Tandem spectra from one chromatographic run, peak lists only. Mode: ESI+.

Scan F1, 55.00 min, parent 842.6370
big peaks (> 50 %):
184.0726
mid-size peaks (15–50 %):
227.1998
small peaks (≤ 15 %):
92.0512, 95.0852, 106.8917, 132.8310, 255.2313, 265.0129, 283.2617, 310.0613, 326.9552, 395.8562, 418.8300, 510.8788, 617.9166, 645.3515, 838.1514

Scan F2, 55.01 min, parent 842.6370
big peaks (> 50 %):
657.7117, 701.7434
mid-size peaks (15–50 %):
656.7542, 783.6533, 824.7684
small peaks (≤ 15 %):
184.0568, 227.2032, 255.1904, 283.3193, 655.7054, 658.5678, 659.6013, 782.5884, 784.7412, 799.5361, 806.7451, 810.6838

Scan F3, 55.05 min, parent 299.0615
big peaks (> 50 %):
106.0784, 166.9249, 166.9314, 221.8688, 235.2616, 280.2464, 283.3092

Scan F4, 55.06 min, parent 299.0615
big peaks (> 50 %):
199.1100, 239.1517, 253.2487
mid-size peaks (15–50 %):
157.8767, 170.0710, 189.1685, 192.9345, 222.2692, 226.2820, 227.2888, 254.1561, 280.2831
small peaks (≤ 15 %):
99.1142, 173.1375

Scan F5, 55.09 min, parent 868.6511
big peaks (> 50 %):
307.3069
mid-size peaks (15–50 %):
683.7456, 810.8564, 850.8464
small peaks (≤ 15 %):
305.9860, 612.6743, 613.7238, 627.6646, 808.6879, 809.6632, 819.7913, 851.7701

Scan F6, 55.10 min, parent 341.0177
big peaks (> 50 %):
323.3515, 325.0734
mid-size peaks (15–50 %):
109.1338, 267.3351, 281.2273, 326.1996
small peaks (≤ 15 %):
123.1061, 135.0682, 139.1619, 151.1108, 166.0427, 185.1862, 209.2493, 215.1442, 221.2364, 225.1664, 228.2762, 232.2310, 239.2032, 245.2576, 247.2868, 251.1164, 253.2879, 261.2000, 265.1943, 282.2050, 283.2860, 295.2531, 298.3586, 324.1827

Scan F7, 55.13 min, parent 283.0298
big peaks (> 50 %):
184.0713, 266.0193
mid-size peaks (15–50 %):
106.8985, 113.8652, 119.1534, 133.0853, 190.8075, 247.2372, 253.0024

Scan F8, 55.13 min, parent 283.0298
big peaks (> 50 %):
265.2209
mid-size peaks (15–50 %):
247.2706
small peaks (≤ 15 %):
123.0690, 133.1060, 165.1562, 169.0028, 177.1505, 184.2178, 209.2545, 222.1941, 223.1780, 225.1800, 237.2242, 248.1655, 251.2540, 266.3000, 267.0971

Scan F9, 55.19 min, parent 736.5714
big peaks (> 50 %):
184.0726
mid-size peaks (15–50 %):
185.0762
small peaks (≤ 15 %):
186.0769, 736.5726

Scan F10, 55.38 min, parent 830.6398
big peaks (> 50 %):
146.9811, 184.0726, 647.4985
mid-size peaks (15–50 %):
246.0877, 625.5167, 771.4874
small peaks (≤ 15 %):
162.9550, 247.0908

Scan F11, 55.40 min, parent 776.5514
big peaks (> 50 %):
184.0726
mid-size peaks (15–50 %):
185.0762, 186.0769
small peaks (≤ 15 %):
120.9657, 124.9993, 164.0076, 309.2770, 635.4983

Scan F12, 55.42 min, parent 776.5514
big peaks (> 50 %):
390.3787, 391.3667, 392.3394
mid-size peaks (15–50 %):
385.3629, 386.3822, 387.3947, 591.6835, 635.6733, 758.7235
small peaks (≤ 15 %):
184.1144, 716.6307, 733.6615, 757.7648

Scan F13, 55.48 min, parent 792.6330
big peaks (> 50 %):
184.0466
mid-size peaks (15–50 %):
651.6527
small peaks (≤ 15 %):
255.2182, 283.2666, 526.4801, 552.4528, 607.6704, 734.7084

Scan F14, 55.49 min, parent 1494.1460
big peaks (> 50 %):
734.7183, 760.7489
mid-size peaks (15–50 %):
748.7375
small peaks (≤ 15 %):
735.7203, 760.0873, 761.6638, 774.8047, 917.7823, 943.8258, 1435.3483

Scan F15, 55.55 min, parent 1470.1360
big peaks (> 50 %):
734.7739, 735.7401
mid-size peaks (15–50 %):
736.7069, 749.7583
small peaks (≤ 15 %):
748.7438, 917.7675, 918.8107

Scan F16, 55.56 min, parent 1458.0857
big peaks (> 50 %):
734.8007
small peaks (≤ 15 %):
438.8659, 736.7584, 757.8722, 769.7961, 783.8779, 1179.4026

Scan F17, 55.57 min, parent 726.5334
big peaks (> 50 %):
364.3117, 365.2947
mid-size peaks (15–50 %):
361.2955, 362.3176, 363.3249, 366.2811, 707.6865, 708.6689
small peaks (≤ 15 %):
667.5820

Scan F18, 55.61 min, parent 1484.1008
big peaks (> 50 %):
760.8562
mid-size peaks (15–50 %):
734.8240, 735.7565, 736.8146, 747.7410, 760.2404
small peaks (≤ 15 %):
575.8797, 737.7466, 746.8215, 748.8877, 749.7544, 750.6772, 758.2628, 763.9382, 766.8134, 768.9866, 1160.1707, 1297.6771

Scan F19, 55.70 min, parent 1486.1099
big peaks (> 50 %):
718.7587, 735.7118, 760.9121, 761.8202, 762.7646, 768.8387
mid-size peaks (15–50 %):
667.8732, 726.7544, 734.7744, 736.8281, 750.8900, 769.7313, 783.0150, 858.8447, 884.7928, 1261.0894, 1335.0908, 1446.8521, 1460.4285
small peaks (≤ 15 %):
336.0089, 697.7073, 716.7020, 719.5831, 731.9077, 748.8584, 752.7565, 754.7437, 781.6210, 784.8629, 794.7426, 799.1615, 902.8140, 907.8082, 951.9434, 1171.7395, 1450.5479

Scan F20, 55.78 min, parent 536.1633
big peaks (> 50 %):
149.0444, 281.0504, 299.0610
mid-size peaks (15–50 %):
167.0550, 344.9753
small peaks (≤ 15 %):
221.0836, 223.0628, 225.0422, 239.0940, 326.9646, 341.0169, 359.0276, 415.0353

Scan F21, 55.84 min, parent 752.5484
big peaks (> 50 %):
364.3465, 365.3239, 391.3388, 734.6870
mid-size peaks (15–50 %):
362.3581, 366.3370, 387.4197, 388.3776, 389.3489, 390.3496, 392.3402, 611.6790
small peaks (≤ 15 %):
361.4085, 363.3540, 693.6216

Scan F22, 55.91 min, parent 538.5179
big peaks (> 50 %):
149.0444, 283.0472, 299.0607, 301.0578, 417.0332
mid-size peaks (15–50 %):
151.0409, 167.0550, 223.0644, 264.2677, 281.0497, 282.0503, 300.0614, 346.9727, 361.0252
small peaks (≤ 15 %):
150.0427, 168.0536, 169.0507, 184.0717, 221.0825, 225.0555, 239.0936, 241.0925, 268.2988, 282.2767, 296.3301, 310.3059, 328.9578, 341.0154, 343.0138, 344.9746, 345.9756, 359.0270, 360.0287, 415.0346, 416.0351, 520.5417

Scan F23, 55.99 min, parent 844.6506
big peaks (> 50 %):
785.6777
mid-size peaks (15–50 %):
659.6205, 703.7189, 784.7314, 786.8108, 826.9012
small peaks (≤ 15 %):
184.0584, 388.3509, 478.4544, 588.5334, 589.6095, 602.1327, 603.7211, 661.7314, 732.8929, 826.1344, 827.8892, 833.2749

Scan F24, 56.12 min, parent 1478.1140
big peaks (> 50 %):
718.7622, 760.7242
mid-size peaks (15–50 %):
774.7512
small peaks (≤ 15 %):
716.8188, 717.8389, 732.7583, 734.7853, 744.8162, 761.7689, 943.8114, 1419.4048

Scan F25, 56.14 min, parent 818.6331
big peaks (> 50 %):
184.1019, 760.7382
mid-size peaks (15–50 %):
677.7207
small peaks (≤ 15 %):
552.5559, 633.7311, 759.6843, 800.7867

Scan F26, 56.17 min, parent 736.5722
big peaks (> 50 %):
184.0735
mid-size peaks (15–50 %):
185.0571
small peaks (≤ 15 %):
186.0524

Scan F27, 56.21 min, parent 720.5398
big peaks (> 50 %):
579.6228
mid-size peaks (15–50 %):
184.0448, 578.6704
small peaks (≤ 15 %):
184.9707, 577.6216, 580.3860

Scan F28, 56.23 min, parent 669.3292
big peaks (> 50 %):
295.3238, 652.3079
mid-size peaks (15–50 %):
340.0484
small peaks (≤ 15 %):
277.3256, 296.3277, 653.3551

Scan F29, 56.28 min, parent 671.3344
big peaks (> 50 %):
654.4199
mid-size peaks (15–50 %):
295.3095, 296.2997, 297.2775, 653.7178
small peaks (≤ 15 %):
277.3055, 340.0132, 341.0709, 342.0496, 652.3137, 652.9205

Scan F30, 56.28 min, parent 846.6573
big peaks (> 50 %):
184.0725
mid-size peaks (15–50 %):
281.2466
small peaks (≤ 15 %):
95.0851, 124.9992, 158.1177, 185.0772, 196.0728, 282.2496, 309.2772, 310.2804, 591.5339, 775.5825

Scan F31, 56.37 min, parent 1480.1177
big peaks (> 50 %):
760.9742, 761.8375, 762.6414
mid-size peaks (15–50 %):
577.6980, 718.7141, 719.7258, 720.7662, 734.8174, 746.7529
small peaks (≤ 15 %):
378.3621, 732.6382, 734.0126, 745.7856, 748.7098, 758.6946, 760.1874, 774.8329, 858.8705, 945.8678, 1228.0665, 1420.1296, 1421.5488, 1449.0153

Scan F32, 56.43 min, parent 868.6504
big peaks (> 50 %):
683.7626, 850.7925
mid-size peaks (15–50 %):
246.1647, 482.5409, 504.5091, 508.4734, 586.2791, 612.7174, 613.7083, 737.6724, 783.8605, 808.7856, 809.6201, 810.7823, 836.6875, 851.8978
small peaks (≤ 15 %):
184.0970, 307.3605, 309.3695, 385.4033, 427.6526, 478.4324, 480.4622, 484.5656, 497.2655, 603.8047, 627.6904, 685.5609, 736.6169, 770.7058, 773.7229, 780.8884, 782.7543, 790.8137, 819.7522, 832.7870

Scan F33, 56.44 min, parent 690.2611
big peaks (> 50 %):
350.2843, 351.2551, 364.2933, 365.2780, 549.6089, 671.6570
mid-size peaks (15–50 %):
184.0585, 326.3964, 339.3708, 340.3791, 633.5287, 672.6675, 673.6142
small peaks (≤ 15 %):
325.2992, 352.2566, 366.4241, 376.3406, 377.3428, 378.3795, 379.3375, 381.4179, 390.3402, 391.4460, 443.3405, 558.7242, 629.6700, 630.6036, 632.6079, 634.4872

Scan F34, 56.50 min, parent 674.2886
big peaks (> 50 %):
364.4237, 655.8829, 656.7899
mid-size peaks (15–50 %):
556.8022, 657.6728
small peaks (≤ 15 %):
311.3849, 336.3484, 390.3950, 391.4443, 599.4262, 611.7415, 613.7808, 614.6883, 615.6791, 616.7696, 618.6096, 628.7508, 637.7283, 638.8200, 639.6731, 641.1503, 642.1041

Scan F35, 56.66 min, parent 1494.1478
big peaks (> 50 %):
734.7083, 760.7042
mid-size peaks (15–50 %):
774.7373
small peaks (≤ 15 %):
603.5958, 732.6814, 733.7600, 744.6547, 748.6995, 750.6748, 761.6964, 917.7682, 943.8195, 1435.3893

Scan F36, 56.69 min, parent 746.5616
big peaks (> 50 %):
605.6818
mid-size peaks (15–50 %):
184.1080, 604.7638
small peaks (≤ 15 %):
603.7693

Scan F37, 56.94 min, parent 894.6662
big peaks (> 50 %):
184.0726
small peaks (≤ 15 %):
112.0097, 115.1353, 154.0085, 185.0760, 197.8911, 368.8630, 441.1884, 470.0491, 552.9163, 591.5295, 704.0261, 711.4247, 726.3038, 822.2808, 848.4921, 872.0820

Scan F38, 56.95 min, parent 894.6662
big peaks (> 50 %):
639.7301, 763.7356, 836.7723
mid-size peaks (15–50 %):
638.6920, 709.8550, 762.8104, 773.7878, 809.8098, 818.9279, 835.6172, 858.8877, 876.9460
small peaks (≤ 15 %):
464.7279, 476.3383, 482.5903, 506.5312, 591.6601, 605.8438, 628.5389, 632.7316, 637.7667, 711.7592, 750.7883, 761.8644, 764.6466, 782.9001, 800.8419, 810.7566, 812.8759, 834.3171, 849.3689, 850.9141, 860.9166, 862.7946, 876.2992, 877.8329

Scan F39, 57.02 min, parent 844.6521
big peaks (> 50 %):
786.8400
mid-size peaks (15–50 %):
184.1019, 659.7385, 703.6943, 785.7411, 826.7615
small peaks (≤ 15 %):
388.2125, 506.5736, 589.7788, 784.8590, 787.8672, 799.4061, 800.8939, 801.8320, 808.8511, 828.0223

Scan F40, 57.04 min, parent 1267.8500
big peaks (> 50 %):
616.4222, 1120.2146, 1250.2233
mid-size peaks (15–50 %):
447.3122, 454.4941, 578.6786, 583.6017, 611.6810, 617.4418, 657.4893, 666.6942, 691.4927, 769.8679, 786.6414, 791.9135, 798.1195, 833.7107, 839.9410, 845.4524, 877.5660, 1012.6439, 1046.1290, 1168.2648, 1181.1447
small peaks (≤ 15 %):
482.7590, 503.5815, 888.0370, 908.7301, 928.0458, 1025.9714, 1032.1219, 1064.9435, 1071.9330, 1198.9436, 1218.2712, 1258.9976

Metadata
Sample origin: Homo sapiens
Instrument: LTQ Orbitrap Velos
Study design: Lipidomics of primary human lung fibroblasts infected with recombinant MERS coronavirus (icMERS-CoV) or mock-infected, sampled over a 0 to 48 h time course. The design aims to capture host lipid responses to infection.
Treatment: icMERS-CoV infection
Method: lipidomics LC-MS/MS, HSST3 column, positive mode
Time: 48 h
Material: primary lung fibroblasts
Project: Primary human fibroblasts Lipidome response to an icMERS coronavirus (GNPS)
